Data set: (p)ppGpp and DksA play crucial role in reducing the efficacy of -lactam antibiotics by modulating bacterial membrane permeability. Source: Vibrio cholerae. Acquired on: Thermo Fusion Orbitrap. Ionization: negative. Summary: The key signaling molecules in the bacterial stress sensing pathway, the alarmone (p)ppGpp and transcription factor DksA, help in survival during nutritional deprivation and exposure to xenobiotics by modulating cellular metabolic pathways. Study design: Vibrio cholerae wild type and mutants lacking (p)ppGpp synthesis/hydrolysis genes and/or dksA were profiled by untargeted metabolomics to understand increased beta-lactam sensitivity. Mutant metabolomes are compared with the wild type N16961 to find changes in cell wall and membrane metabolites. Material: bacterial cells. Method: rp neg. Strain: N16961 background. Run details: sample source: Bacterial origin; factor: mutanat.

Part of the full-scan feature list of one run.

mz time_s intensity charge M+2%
305.9870 85 5.1e3 - -
213.8831 85 4.6e3 - -
316.9297 85 4.5e3 - -
218.0671 85 4.0e3 - -
168.8870 85 3.6e3 - -
185.8656 86 7.1e3 - -
319.9704 86 7.0e3 - -
246.8645 86 6.8e3 - -
261.9425 86 6.6e3 - -
384.0330 86 5.7e3 - -
191.9303 86 4.2e3 - -
115.0147 86 3.9e3 - -
144.9233 88 1.9e4 - -
136.8630 88 1.2e4 - -
215.0174 88 7.7e3 - -
311.8521 88 6.1e3 - -
269.9065 88 5.0e3 - -
244.8847 88 4.8e3 - -
278.8534 88 4.7e3 - -
217.8502 88 4.4e3 - -
184.8897 88 2.8e3 - -
307.8562 90 2.0e4 - -
90.9927 90 1.4e4 - -
242.8876 90 1.3e4 - -
245.9470 90 1.2e4 - -
241.8827 90 1.0e4 - -
186.8976 90 7.4e3 - -
309.8797 90 4.7e3 - -
291.8838 90 4.6e3 - -
511.7925 90 4.2e3 - -
235.9088 90 3.9e3 - -
179.9026 90 3.5e3 - -
170.9446 90 2.8e3 - -
352.8538 92 3.3e4 - -
226.9093 92 1.8e4 - -
207.9187 92 1.8e4 - -
232.9319 92 1.4e4 - -
309.8565 92 1.3e4 - -
228.9047 92 9.2e3 - -
245.0780 92 6.5e3 - -
375.8437 92 5.8e3 - -
297.9008 92 5.7e3 - -
377.8440 92 5.6e3 - -
218.8759 92 4.9e3 - -
186.9340 92 4.4e3 - -
152.9253 92 3.6e3 - -
155.0349 92 3.6e3 - -
245.8949 93 3.4e4 - -
134.8647 93 2.6e4 - -
241.8991 93 1.7e4 - -
156.0301 93 1.0e4 - -
302.8989 93 7.8e3 - -
396.8913 93 7.7e3 - -
342.8250 93 7.1e3 - -
279.9082 93 6.4e3 - -
220.8453 93 4.9e3 - -
199.9413 93 4.7e3 - -
292.9450 93 4.0e3 - -
392.8683 93 4.0e3 - -
150.9343 93 3.9e3 - -
370.8863 93 3.8e3 - -
250.8876 93 3.6e3 - -
343.8675 93 3.5e3 - -
142.9984 95 2.6e4 - -
257.0435 95 2.1e4 - -
216.8804 95 1.9e4 - -
284.0625 95 1.3e4 - -
236.9266 95 1.2e4 - -
213.0017 95 1.1e4 - -
280.9893 95 1.1e4 - -
123.9463 95 1.0e4 - -
245.1144 95 9.2e3 - -
203.1037 95 8.9e3 - -
208.9316 95 8.1e3 - -
90.9944 95 5.7e3 - -
166.9243 95 5.3e3 - -
248.9785 95 5.2e3 - -
159.8938 95 4.8e3 - -
369.8440 95 4.7e3 - -
163.9134 95 4.7e3 - -
247.8925 95 4.7e3 - -
159.8867 95 4.7e3 - -
168.8362 95 4.5e3 - -
197.8522 95 3.9e3 - -
186.0020 95 3.8e3 - -
203.0561 95 3.3e3 - -
232.9148 95 3.2e3 - -
322.8868 95 3.1e3 - -
161.0454 97 3.1e4 - -
348.8594 97 1.6e4 - -
259.0073 97 1.6e4 - -
357.9243 97 1.6e4 - -
169.0117 97 1.3e4 - -
209.9190 97 1.3e4 - -
143.9353 97 1.2e4 - -
164.9474 97 1.1e4 - -
424.8183 97 9.8e3 - -
182.9193 97 9.4e3 - -
173.0088 97 9.3e3 - -
275.9975 97 8.7e3 - -
